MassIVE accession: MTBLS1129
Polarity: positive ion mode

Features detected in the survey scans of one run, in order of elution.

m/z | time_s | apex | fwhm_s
648.462 | 379 | 1.0e4 | 4
279.092 | 379 | 1.0e4 | 30
564.313 | 379 | 9.3e3 | 3
518.550 | 379 | 8.9e3 | 2
603.297 | 379 | 8.4e3 | 3
280.170 | 379 | 8.0e3 | 2
277.665 | 379 | 6.1e3 | 3
526.301 | 379 | 5.7e3 | 3
507.322 | 379 | 4.9e3 | 2
321.180 | 379 | 4.6e3 | 3
497.968 | 379 | 4.3e3 | 2
258.640 | 379 | 3.7e3 | 4
586.298 | 379 | 3.6e3 | 3
460.258 | 379 | 3.6e3 | 3
480.305 | 379 | 3.0e3 | 4
557.790 | 379 | 2.7e3 | 2
620.690 | 379 | 1.0e4 | 3
641.363 | 379 | 7.5e3 | 4
318.620 | 379 | 6.0e3 | 2
374.191 | 379 | 4.0e3 | 4
297.146 | 379 | 2.9e3 | 3
343.219 | 379 | 5.5e3 | 3
339.286 | 379 | 3.3e3 | 9
427.764 | 379 | 3.1e3 | 2
604.437 | 380 | 1.2e4 | 3
341.174 | 380 | 4.2e3 | 3
559.381 | 380 | 1.7e4 | 4
576.655 | 380 | 1.4e4 | 3
402.356 | 380 | 7.6e3 | 3
435.306 | 380 | 6.6e3 | 5
299.170 | 380 | 5.2e3 | 4
522.354 | 381 | 1.9e4 | 3
560.410 | 381 | 1.6e4 | 4
532.618 | 381 | 1.3e4 | 3
272.933 | 381 | 5.7e3 | 3
753.524 | 381 | 2.8e3 | 4
365.135 | 381 | 1.6e4 | 8
332.331 | 381 | 1.5e4 | 3
553.311 | 381 | 1.0e4 | 4
234.040 | 381 | 2.9e3 | 6
233.190 | 381 | 2.8e3 | 5
255.942 | 382 | 9.5e3 | 6
509.284 | 382 | 8.3e3 | 4
465.264 | 382 | 5.9e3 | 4
488.583 | 382 | 5.3e3 | 3
237.002 | 382 | 3.7e3 | 3
546.360 | 382 | 2.7e3 | 6
399.248 | 382 | 1.2e4 | 4
437.199 | 382 | 5.5e3 | 7
493.540 | 382 | 3.0e3 | 3
405.467 | 382 | 4.9e3 | 3
315.178 | 382 | 4.7e3 | 3
231.904 | 382 | 4.6e3 | 3
255.144 | 382 | 4.0e3 | 3
449.505 | 382 | 3.6e3 | 3
234.037 | 382 | 3.0e3 | 2
384.307 | 383 | 1.2e4 | 5
356.276 | 383 | 4.8e3 | 3
377.204 | 383 | 4.4e3 | 6
227.124 | 383 | 3.5e3 | 3
786.592 | 383 | 3.2e3 | 3
121.064 | 383 | 2.8e3 | 5
400.305 | 383 | 1.5e4 | 3
218.148 | 383 | 3.5e3 | 9
359.191 | 383 | 5.3e3 | 3
227.127 | 383 | 2.9e3 | 6
261.130 | 384 | 2.9e3 | 3
463.263 | 384 | 3.9e3 | 7
339.292 | 384 | 4.6e3 | 3
337.273 | 384 | 2.7e3 | 4
284.330 | 385 | 9.8e3 | 4
339.286 | 385 | 4.5e3 | 7
146.978 | 385 | 3.5e3 | 7
329.247 | 386 | 8.3e3 | 6
255.942 | 386 | 9.8e3 | 16
502.289 | 386 | 3.1e3 | 2
475.212 | 386 | 3.0e3 | 4
100.510 | 386 | 2.9e3 | 46
259.631 | 386 | 3.8e3 | 3
372.347 | 387 | 6.9e3 | 3
462.294 | 387 | 3.1e3 | 6
305.246 | 388 | 8.2e3 | 10
623.295 | 388 | 2.7e3 | 5
606.307 | 388 | 7.9e3 | 4
474.225 | 388 | 6.4e3 | 3
257.598 | 388 | 5.7e3 | 3
522.588 | 388 | 4.9e3 | 3
499.297 | 388 | 4.5e3 | 3
322.630 | 388 | 3.9e3 | 5
272.662 | 388 | 3.6e3 | 3
289.658 | 388 | 3.5e3 | 3
475.222 | 388 | 2.9e3 | 1
266.284 | 388 | 1.0e4 | 4
438.674 | 388 | 7.5e3 | 2
277.216 | 388 | 7.1e3 | 3
457.271 | 388 | 6.0e3 | 3
504.342 | 388 | 5.7e3 | 3
247.630 | 388 | 5.0e3 | 3
451.209 | 388 | 4.1e3 | 3
284.292 | 388 | 4.0e3 | 3
437.192 | 388 | 3.5e3 | 9
479.204 | 388 | 3.2e3 | 4
539.238 | 389 | 5.8e3 | 4
506.272 | 389 | 5.5e3 | 4
260.658 | 389 | 8.2e3 | 3
417.235 | 389 | 4.4e3 | 4
260.654 | 389 | 6.6e3 | 3
502.326 | 390 | 1.2e4 | 4
564.294 | 390 | 4.2e3 | 4
427.307 | 390 | 6.7e3 | 5
524.296 | 390 | 7.0e3 | 2
332.332 | 391 | 1.8e4 | 2
241.979 | 391 | 1.4e4 | 3
188.918 | 391 | 1.3e4 | 2
318.878 | 391 | 9.8e3 | 2
231.906 | 391 | 7.9e3 | 25
280.095 | 391 | 5.7e3 | 3
341.176 | 391 | 3.8e3 | 1
77.037 | 391 | 3.6e3 | 1
340.297 | 391 | 3.1e3 | 2
167.548 | 391 | 3.8e3 | 40
300.991 | 391 | 9.3e3 | 5
363.315 | 392 | 5.3e3 | 4
475.215 | 392 | 3.0e3 | 8
590.399 | 392 | 2.6e3 | 4
282.907 | 392 | 3.4e3 | 6
603.530 | 392 | 3.0e3 | 8
301.140 | 392 | 9.2e3 | 5
236.999 | 392 | 3.6e3 | 4
124.960 | 392 | 2.7e3 | 12
259.150 | 393 | 3.2e3 | 3
568.385 | 393 | 3.0e3 | 5
406.270 | 393 | 1.1e4 | 5
427.303 | 393 | 6.3e3 | 27
281.154 | 393 | 5.1e3 | 4
383.406 | 393 | 3.5e3 | 3
399.176 | 393 | 7.0e3 | 4
752.522 | 393 | 2.9e3 | 3
355.068 | 393 | 2.9e3 | 4
256.954 | 393 | 2.9e3 | 3
546.374 | 393 | 6.3e3 | 4
371.101 | 393 | 3.3e3 | 4
272.933 | 394 | 5.5e3 | 8
326.375 | 394 | 3.9e3 | 3
526.838 | 394 | 3.5e3 | 5
560.407 | 394 | 2.9e3 | 3
510.355 | 394 | 7.0e3 | 6
524.862 | 394 | 5.0e3 | 3
218.148 | 394 | 3.4e3 | 18
582.370 | 394 | 3.0e3 | 3
603.542 | 395 | 3.0e3 | 2
339.289 | 395 | 4.7e3 | 15
493.837 | 395 | 2.9e3 | 5
502.851 | 396 | 6.2e3 | 5
292.300 | 396 | 3.3e3 | 2
986.656 | 396 | 3.2e3 | 4
524.298 | 396 | 1.3e4 | 6
480.836 | 396 | 7.9e3 | 4
504.826 | 396 | 5.2e3 | 5
824.534 | 396 | 2.9e3 | 5
942.632 | 396 | 7.5e3 | 4
943.632 | 396 | 3.7e3 | 4
482.811 | 397 | 6.9e3 | 5
358.366 | 397 | 4.7e3 | 3
471.821 | 397 | 4.4e3 | 5
482.231 | 397 | 4.1e3 | 4
236.999 | 397 | 3.1e3 | 2
463.267 | 397 | 2.7e3 | 9
502.259 | 397 | 1.6e4 | 3
464.535 | 397 | 1.3e4 | 3
458.323 | 397 | 1.2e4 | 4
482.239 | 397 | 3.8e3 | 3
329.248 | 397 | 3.6e3 | 6
461.295 | 397 | 3.6e3 | 4
898.608 | 397 | 1.6e4 | 4
449.810 | 397 | 5.5e3 | 5
243.644 | 397 | 3.8e3 | 4
317.204 | 397 | 3.6e3 | 9
273.663 | 398 | 1.2e4 | 4
460.800 | 398 | 6.8e3 | 4
234.040 | 398 | 3.7e3 | 15
343.224 | 398 | 3.4e3 | 11
270.609 | 398 | 3.3e3 | 3
458.824 | 398 | 6.3e3 | 5
450.297 | 398 | 6.1e3 | 5
530.357 | 398 | 4.1e3 | 4
903.561 | 398 | 3.5e3 | 3
780.511 | 398 | 5.2e3 | 4
859.537 | 399 | 6.2e3 | 4
548.371 | 399 | 6.0e3 | 4
438.786 | 399 | 5.8e3 | 4
436.306 | 399 | 5.0e3 | 4
427.795 | 399 | 3.5e3 | 4
375.249 | 400 | 1.1e4 | 4
815.510 | 400 | 8.6e3 | 4
297.238 | 400 | 3.3e3 | 7
736.484 | 400 | 7.5e3 | 4
229.139 | 400 | 4.3e3 | 16
261.130 | 400 | 3.7e3 | 4
218.151 | 400 | 2.8e3 | 4
